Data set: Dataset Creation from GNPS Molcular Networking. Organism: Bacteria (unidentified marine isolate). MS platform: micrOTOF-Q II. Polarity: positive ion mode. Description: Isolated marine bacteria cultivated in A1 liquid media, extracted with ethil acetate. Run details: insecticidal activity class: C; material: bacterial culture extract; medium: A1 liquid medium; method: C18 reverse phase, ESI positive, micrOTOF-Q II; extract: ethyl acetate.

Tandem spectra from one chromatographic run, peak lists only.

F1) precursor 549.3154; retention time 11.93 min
{"ms2": {"110.071": 10, "121.101": 3, "123.075": 8, "124.080": 4, "130.066": 4, "188.026": 3, "277.090": 4, "283.126": 9, "284.130": 8, "288.123": 5, "292.053": 4, "295.146": 3, "304.153": 4, "312.130": 3, "313.039": 3, "315.121": 5, "326.181": 3, "331.127": 4, "342.167": 6, "366.106": 6, "372.205": 4, "380.122": 3, "400.168": 4, "402.207": 4, "428.183": 5, "432.121": 4, "493.160": 3, "494.498": 4, "517.158": 5, "529.233": 3, "530.116": 7, "533.301": 3, "546.272": 4, "546.408": 5, "547.302": 18, "549.308": 100}}

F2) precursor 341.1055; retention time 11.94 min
{"ms2": {"102.081": 39, "103.050": 41, "105.057": 55, "109.072": 35, "111.048": 52, "122.065": 66, "123.075": 35, "130.064": 32, "146.052": 33, "154.034": 29, "160.020": 25, "255.100": 26, "265.114": 31, "275.205": 27, "276.061": 46, "279.157": 26, "281.088": 66, "282.094": 43, "283.065": 26, "287.076": 27, "294.123": 55, "298.142": 59, "300.111": 28, "305.082": 35, "307.139": 44, "309.088": 27, "310.183": 36, "312.113": 25, "323.136": 69, "323.749": 28, "324.087": 56, "324.166": 41, "325.147": 33, "326.095": 34, "329.138": 32, "339.152": 100}}

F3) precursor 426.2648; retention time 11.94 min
{"ms2": {"97.099": 11, "99.038": 22, "107.083": 11, "130.062": 8, "147.057": 6, "259.145": 12, "269.178": 7, "270.148": 9, "271.150": 8, "277.151": 7, "280.114": 7, "283.101": 6, "289.122": 5, "303.178": 33, "304.170": 5, "305.190": 9, "306.097": 6, "308.084": 6, "309.141": 6, "315.090": 5, "329.191": 8, "330.077": 5, "334.145": 5, "347.110": 6, "347.203": 13, "380.193": 7, "391.230": 100, "392.236": 21, "398.315": 20, "400.416": 6, "407.182": 9, "408.161": 7, "409.154": 10, "410.191": 9, "414.488": 6, "424.247": 25}}

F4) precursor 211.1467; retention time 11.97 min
{"ms2": {"86.092": 18, "93.065": 17, "94.049": 22, "94.110": 7, "96.057": 20, "98.051": 70, "103.054": 15, "108.043": 35, "109.104": 13, "113.040": 22, "114.081": 20, "115.050": 100, "115.125": 12, "116.058": 38, "118.067": 17, "125.070": 19, "128.083": 20, "131.055": 20, "142.076": 23, "152.951": 5, "155.199": 17, "169.065": 10, "181.071": 16}}

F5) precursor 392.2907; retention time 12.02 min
{"ms2": {"98.093": 69, "107.083": 2, "109.098": 4, "121.063": 11, "124.110": 3, "125.118": 4, "126.125": 7, "136.110": 10, "138.126": 4, "145.088": 2, "147.082": 4, "150.127": 23, "151.134": 9, "152.142": 11, "159.084": 3, "162.126": 2, "164.142": 2, "171.080": 4, "173.096": 3, "178.159": 3, "204.178": 4, "206.194": 23, "208.210": 3, "322.221": 3, "336.264": 2, "350.269": 10, "351.290": 11, "364.263": 5, "366.315": 6, "377.270": 2, "378.278": 20, "379.287": 100, "380.288": 10, "392.293": 15}}

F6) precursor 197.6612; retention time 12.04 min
{"ms2": {"91.049": 48, "92.054": 6, "98.092": 42, "99.098": 11, "102.066": 10, "103.049": 8, "104.055": 13, "105.056": 3, "107.086": 7, "109.065": 15, "110.033": 17, "111.042": 9, "115.060": 17, "116.041": 9, "121.063": 100, "122.065": 13, "124.022": 9, "127.054": 13, "134.070": 11, "136.098": 9, "141.130": 9, "144.060": 11, "155.057": 15, "179.054": 15}}

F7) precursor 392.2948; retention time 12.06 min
{"ms2": {"98.093": 68, "107.082": 2, "109.098": 3, "121.063": 11, "124.110": 3, "125.117": 4, "126.125": 7, "136.110": 9, "138.125": 4, "145.092": 2, "147.082": 4, "150.127": 23, "151.134": 9, "152.143": 9, "159.083": 3, "162.126": 2, "164.142": 3, "171.080": 4, "173.096": 3, "178.159": 3, "204.178": 3, "206.194": 20, "208.209": 3, "322.220": 3, "336.265": 2, "350.269": 9, "351.290": 10, "364.263": 5, "366.315": 5, "377.268": 3, "378.278": 21, "379.287": 100, "380.288": 10, "392.294": 22}}

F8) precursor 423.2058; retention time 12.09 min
{"ms2": {"98.055": 8, "102.041": 8, "105.060": 9, "110.086": 10, "114.064": 10, "120.078": 8, "125.070": 8, "128.060": 15, "133.044": 9, "147.096": 8, "153.047": 7, "154.072": 9, "271.112": 8, "272.151": 8, "304.095": 11, "306.084": 13, "309.120": 10, "315.140": 9, "317.137": 8, "318.130": 9, "319.060": 18, "327.230": 7, "337.137": 11, "338.100": 14, "359.168": 8, "362.137": 11, "363.101": 9, "387.216": 9, "389.121": 8, "398.300": 16, "405.122": 9, "406.224": 17, "408.201": 15, "411.809": 8, "421.227": 11, "423.206": 100}}

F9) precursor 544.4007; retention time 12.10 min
{"ms2": {"98.091": 6, "107.046": 1, "120.081": 1, "124.083": 1, "273.121": 1, "295.092": 1, "298.102": 1, "304.180": 1, "315.179": 1, "320.132": 1, "326.068": 1, "336.140": 1, "343.128": 1, "352.110": 1, "353.040": 1, "362.160": 1, "374.188": 1, "380.315": 1, "393.118": 1, "394.336": 1, "395.232": 1, "398.339": 32, "399.343": 7, "414.151": 1, "423.141": 1, "426.132": 1, "498.288": 1, "504.714": 1, "511.191": 1, "512.086": 1, "525.290": 1, "528.350": 1, "532.285": 1, "542.200": 2, "542.381": 2, "544.398": 100}}

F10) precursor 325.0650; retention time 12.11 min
{"ms2": {"92.043": 3, "98.983": 4, "105.075": 6, "110.087": 3, "115.048": 3, "119.077": 4, "120.086": 5, "128.057": 3, "133.105": 3, "158.074": 3, "159.114": 4, "165.062": 3, "170.046": 3, "250.063": 4, "262.152": 3, "263.088": 3, "264.038": 4, "270.107": 3, "273.183": 3, "276.059": 3, "276.132": 4, "277.188": 3, "279.057": 3, "280.152": 4, "285.350": 3, "291.188": 3, "292.034": 10, "296.182": 3, "301.159": 3, "306.173": 3, "307.056": 12, "310.036": 100, "311.042": 27, "323.178": 6, "323.283": 4, "325.061": 49}}

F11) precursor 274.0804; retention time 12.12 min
{"ms2": {"96.082": 45, "103.045": 41, "105.085": 47, "107.068": 57, "115.051": 41, "117.072": 59, "118.079": 57, "119.076": 53, "121.069": 36, "128.055": 80, "129.063": 51, "130.063": 100, "141.104": 40, "144.103": 34, "158.077": 52, "227.078": 41, "228.018": 50, "255.172": 47, "256.081": 50, "257.096": 30, "263.100": 38, "263.171": 37, "267.247": 19, "268.007": 20, "272.138": 62}}

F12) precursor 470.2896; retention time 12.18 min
{"ms2": {"94.060": 7, "97.092": 10, "99.034": 5, "107.087": 11, "109.089": 7, "113.034": 7, "116.060": 6, "120.055": 5, "125.091": 17, "132.085": 5, "147.094": 5, "253.090": 6, "259.152": 30, "275.104": 7, "277.079": 6, "283.179": 9, "290.136": 7, "292.185": 6, "303.175": 31, "306.252": 5, "309.141": 5, "312.101": 6, "319.076": 6, "326.136": 15, "331.080": 8, "335.207": 6, "347.204": 23, "375.168": 9, "391.240": 28, "394.290": 12, "411.170": 6, "435.263": 100, "436.258": 34, "437.267": 6, "453.227": 9, "468.209": 28}}

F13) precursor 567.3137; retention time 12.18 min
{"ms2": {"96.047": 7, "114.096": 12, "115.046": 8, "129.066": 9, "255.088": 8, "274.087": 12, "279.124": 15, "283.105": 9, "285.069": 12, "295.136": 10, "300.185": 16, "310.142": 13, "312.132": 8, "313.076": 8, "324.165": 10, "329.140": 8, "339.142": 8, "352.150": 8, "353.134": 12, "358.103": 9, "370.102": 8, "394.317": 15, "453.243": 7, "454.227": 13, "464.196": 8, "470.271": 16, "477.222": 8, "487.151": 8, "520.232": 8, "539.324": 44, "540.311": 21, "549.273": 13, "551.155": 15, "565.224": 19, "565.383": 9, "567.307": 100}}

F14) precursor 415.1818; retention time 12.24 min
{"ms2": {"91.047": 16, "96.009": 3, "98.092": 40, "109.097": 3, "121.085": 4, "123.050": 4, "253.113": 3, "267.126": 5, "269.113": 3, "281.128": 12, "289.113": 3, "297.104": 7, "298.103": 3, "299.260": 3, "304.198": 3, "308.155": 3, "310.140": 3, "315.142": 3, "325.105": 3, "343.181": 3, "369.165": 3, "370.110": 5, "371.183": 3, "375.213": 3, "379.170": 4, "382.112": 3, "382.311": 6, "385.470": 4, "396.187": 5, "396.299": 3, "397.172": 27, "398.191": 6, "412.320": 11, "413.175": 13, "413.324": 100, "415.182": 84}}

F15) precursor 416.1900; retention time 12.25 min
{"ms2": {"91.049": 12, "92.055": 4, "98.092": 6, "107.081": 3, "128.045": 2, "259.108": 2, "269.110": 2, "272.109": 3, "281.126": 8, "287.094": 4, "289.103": 10, "290.107": 3, "297.103": 3, "302.103": 3, "303.129": 2, "315.089": 2, "323.189": 2, "382.322": 4, "396.272": 2, "397.183": 12, "398.168": 4, "399.165": 5, "400.066": 2, "412.112": 2, "413.310": 6, "414.333": 100, "416.194": 13}}

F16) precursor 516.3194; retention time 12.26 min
{"ms2": {"105.025": 35, "133.081": 66, "259.152": 55, "274.111": 33, "275.113": 31, "277.114": 32, "281.094": 57, "288.061": 51, "295.127": 46, "298.116": 34, "300.117": 60, "307.036": 40, "307.125": 43, "310.084": 54, "312.121": 32, "314.111": 32, "319.167": 49, "327.153": 40, "354.118": 32, "363.127": 37, "365.106": 32, "385.160": 32, "388.187": 50, "389.125": 35, "402.125": 37, "447.277": 32, "471.191": 32, "473.211": 42, "496.202": 32, "496.300": 34, "497.290": 39, "498.215": 63, "498.372": 47, "499.237": 39, "501.232": 45, "514.264": 100}}

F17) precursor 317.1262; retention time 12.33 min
{"ms2": {"91.050": 35, "94.020": 17, "96.051": 16, "102.035": 15, "105.033": 15, "109.091": 14, "110.041": 14, "111.056": 15, "117.080": 21, "124.091": 14, "127.051": 16, "128.055": 16, "129.053": 17, "130.064": 14, "132.039": 17, "144.052": 17, "153.055": 19, "154.073": 62, "155.059": 70, "173.065": 14, "181.069": 40, "263.130": 15, "266.120": 15, "270.128": 15, "271.123": 14, "272.099": 64, "273.106": 30, "281.122": 15, "286.133": 18, "297.109": 18, "300.112": 100, "300.224": 16, "301.120": 17, "302.132": 16, "307.120": 14, "315.062": 23}}

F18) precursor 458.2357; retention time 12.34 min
{"ms2": {"105.068": 4, "120.079": 4, "126.066": 3, "258.105": 4, "264.074": 4, "265.162": 7, "272.094": 3, "278.096": 3, "287.142": 4, "289.110": 3, "293.164": 27, "294.170": 7, "311.156": 5, "319.114": 4, "323.131": 3, "325.125": 3, "339.195": 3, "369.153": 3, "374.170": 4, "380.223": 4, "380.680": 3, "381.183": 5, "383.118": 3, "392.184": 3, "394.184": 3, "398.124": 3, "398.302": 5, "400.194": 3, "410.261": 4, "417.666": 3, "422.223": 3, "425.166": 3, "438.129": 5, "456.184": 9, "456.302": 10, "458.241": 100}}

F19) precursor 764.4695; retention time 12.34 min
{"ms2": {"108.046": 34, "118.062": 34, "264.086": 40, "280.137": 31, "281.153": 33, "311.209": 40, "312.137": 65, "334.120": 29, "341.140": 33, "349.149": 39, "363.214": 29, "367.108": 34, "372.143": 29, "377.038": 29, "392.300": 32, "394.300": 34, "401.067": 32, "410.311": 100, "411.308": 65, "412.160": 30, "412.307": 80, "419.185": 43, "424.190": 37, "438.170": 32, "441.152": 37, "451.317": 29, "467.035": 31, "509.176": 32, "557.086": 29, "582.023": 29, "616.154": 32, "726.233": 31, "729.427": 37, "730.388": 41, "747.261": 37, "762.431": 64}}

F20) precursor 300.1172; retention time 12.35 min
{"ms2": {"62.087": 3, "85.071": 3, "99.076": 3, "102.043": 4, "103.049": 8, "104.047": 6, "105.036": 41, "106.047": 5, "108.068": 3, "109.093": 6, "110.048": 3, "116.050": 5, "117.064": 7, "121.068": 5, "129.098": 3, "130.066": 12, "131.063": 4, "133.049": 4, "142.073": 3, "143.068": 5, "145.073": 3, "146.071": 3, "148.068": 3, "159.044": 4, "241.151": 3, "255.198": 3, "256.125": 3, "263.163": 4, "265.135": 3, "266.075": 4, "271.176": 7, "272.119": 13, "274.151": 5, "284.166": 9, "289.684": 4, "300.114": 100}}

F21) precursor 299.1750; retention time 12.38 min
{"ms2": {"91.047": 4, "92.051": 5, "93.059": 4, "100.071": 6, "103.063": 8, "104.075": 5, "105.035": 100, "111.050": 4, "112.070": 15, "115.049": 12, "116.049": 5, "117.065": 6, "123.081": 5, "129.055": 7, "130.062": 37, "131.045": 6, "136.101": 5, "139.109": 7, "140.084": 6, "141.074": 8, "143.050": 5, "168.067": 5, "182.953": 6, "243.105": 4, "250.045": 4, "256.096": 5, "265.164": 7, "269.105": 7, "271.178": 41, "272.116": 17, "279.143": 4, "281.158": 9, "282.102": 19, "283.142": 8, "283.248": 5, "295.110": 4}}

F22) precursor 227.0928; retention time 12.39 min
{"ms2": {"86.089": 31, "91.051": 22, "92.010": 9, "92.961": 10, "95.077": 25, "104.049": 18, "105.065": 31, "106.030": 26, "109.070": 42, "110.091": 10, "111.089": 21, "115.046": 15, "116.046": 27, "117.048": 12, "119.094": 21, "120.074": 20, "121.056": 7, "121.113": 29, "125.112": 16, "127.047": 10, "128.056": 82, "129.054": 45, "129.961": 13, "130.065": 100, "130.967": 21, "131.062": 16, "140.056": 74, "141.058": 29, "144.941": 3, "154.066": 25, "157.079": 12, "164.050": 23, "169.961": 18, "172.991": 6, "181.070": 18, "227.092": 26}}

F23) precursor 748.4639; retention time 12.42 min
{"ms2": {"98.094": 1, "311.142": 1, "380.332": 1, "388.176": 1, "394.312": 1, "411.318": 1, "602.404": 1, "688.421": 1, "746.426": 1, "748.460": 100}}

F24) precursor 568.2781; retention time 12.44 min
{"ms2": {"120.078": 100, "130.053": 9, "276.117": 11, "293.145": 8, "298.132": 7, "304.135": 26, "312.142": 7, "316.161": 10, "334.183": 22, "347.147": 8, "358.168": 7, "360.116": 14, "364.158": 21, "382.168": 16, "385.182": 12, "386.176": 11, "393.228": 12, "403.194": 66, "404.199": 11, "419.176": 10, "421.222": 12, "424.176": 14, "433.178": 7, "436.209": 11, "451.193": 35, "452.199": 9, "453.224": 9, "469.217": 15, "481.236": 10, "522.260": 11, "523.262": 17, "532.281": 8, "540.279": 30, "550.270": 13, "551.334": 9, "552.218": 12}}

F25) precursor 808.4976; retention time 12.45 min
{"ms2": {"278.113": 74, "294.150": 42, "307.107": 49, "320.117": 52, "325.112": 42, "360.162": 69, "362.208": 42, "364.064": 50, "365.162": 58, "366.153": 44, "414.066": 43, "425.363": 54, "440.158": 86, "441.219": 98, "444.275": 45, "445.180": 56, "448.084": 42, "456.182": 65, "462.159": 44, "466.167": 48, "474.155": 51, "475.212": 55, "486.082": 45, "507.176": 62, "526.236": 47, "547.423": 46, "554.176": 90, "640.103": 45, "658.166": 42, "718.198": 46, "723.173": 43, "773.426": 59, "774.478": 100, "780.254": 48, "792.329": 60, "793.428": 77}}

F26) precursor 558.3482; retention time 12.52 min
{"ms2": {"107.086": 10, "115.050": 8, "126.124": 10, "145.067": 8, "253.090": 8, "257.098": 9, "282.115": 9, "303.181": 48, "305.140": 10, "324.193": 10, "337.096": 9, "346.064": 11, "347.209": 63, "363.139": 8, "369.149": 10, "371.220": 8, "391.228": 30, "392.233": 10, "420.275": 8, "425.239": 14, "428.197": 10, "435.247": 24, "439.190": 8, "440.103": 9, "479.266": 20, "517.151": 10, "523.314": 100, "524.299": 13, "525.292": 8, "530.291": 9, "538.271": 11, "539.271": 13, "540.305": 12, "541.304": 36, "542.312": 10, "556.326": 23}}

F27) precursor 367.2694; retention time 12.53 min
{"ms2": {"95.083": 22, "98.981": 20, "99.090": 29, "105.061": 32, "110.091": 26, "120.081": 20, "130.062": 26, "159.063": 21, "249.110": 31, "251.080": 24, "265.115": 35, "270.076": 22, "281.094": 30, "283.167": 26, "284.141": 21, "297.101": 29, "300.115": 22, "302.162": 23, "305.109": 47, "306.077": 21, "309.197": 39, "319.110": 21, "320.125": 28, "321.117": 32, "323.101": 24, "329.237": 24, "333.176": 36, "336.104": 31, "347.151": 26, "349.207": 23, "349.764": 25, "350.150": 26, "351.131": 34, "352.278": 30, "365.144": 100, "365.276": 29}}

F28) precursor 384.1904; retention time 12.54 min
{"ms2": {"91.058": 5, "102.087": 5, "105.065": 5, "112.081": 7, "115.047": 13, "120.044": 5, "130.064": 10, "137.103": 6, "142.070": 5, "143.073": 5, "169.078": 5, "265.106": 5, "282.122": 7, "288.127": 5, "300.210": 5, "307.111": 4, "307.219": 5, "321.130": 5, "322.074": 5, "323.086": 5, "324.096": 6, "330.210": 5, "331.180": 7, "333.184": 7, "337.114": 5, "339.157": 5, "340.109": 5, "348.121": 5, "352.654": 7, "355.242": 5, "364.221": 6, "366.163": 6, "367.268": 27, "368.182": 5, "382.164": 37, "384.189": 100}}

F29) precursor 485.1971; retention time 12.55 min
{"ms2": {"116.035": 34, "136.056": 35, "152.082": 34, "259.090": 35, "263.110": 40, "264.084": 34, "270.109": 40, "274.101": 37, "277.097": 43, "278.106": 62, "285.058": 47, "287.074": 100, "300.116": 58, "314.142": 49, "335.127": 38, "336.190": 35, "349.195": 48, "351.203": 38, "354.141": 44, "369.154": 47, "378.251": 56, "382.147": 35, "397.181": 86, "400.189": 45, "404.162": 37, "423.176": 44, "425.085": 38, "428.179": 54, "449.226": 46, "451.093": 45, "466.285": 35, "467.219": 70, "468.160": 58, "469.280": 52, "470.197": 69, "483.237": 92}}

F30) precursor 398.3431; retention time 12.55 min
{"ms2": {"91.046": 2, "98.092": 9, "105.064": 4, "109.127": 2, "118.063": 4, "120.075": 3, "126.116": 2, "141.995": 2, "256.130": 2, "262.109": 2, "277.100": 2, "284.112": 3, "293.126": 2, "298.120": 4, "300.121": 2, "323.078": 2, "325.193": 2, "328.184": 3, "337.121": 2, "339.117": 2, "353.286": 3, "354.163": 2, "355.167": 2, "362.126": 3, "365.225": 2, "369.249": 2, "377.125": 2, "379.258": 2, "380.251": 2, "381.292": 10, "382.146": 3, "394.294": 3, "395.310": 7, "396.160": 3, "396.310": 34, "398.338": 100}}
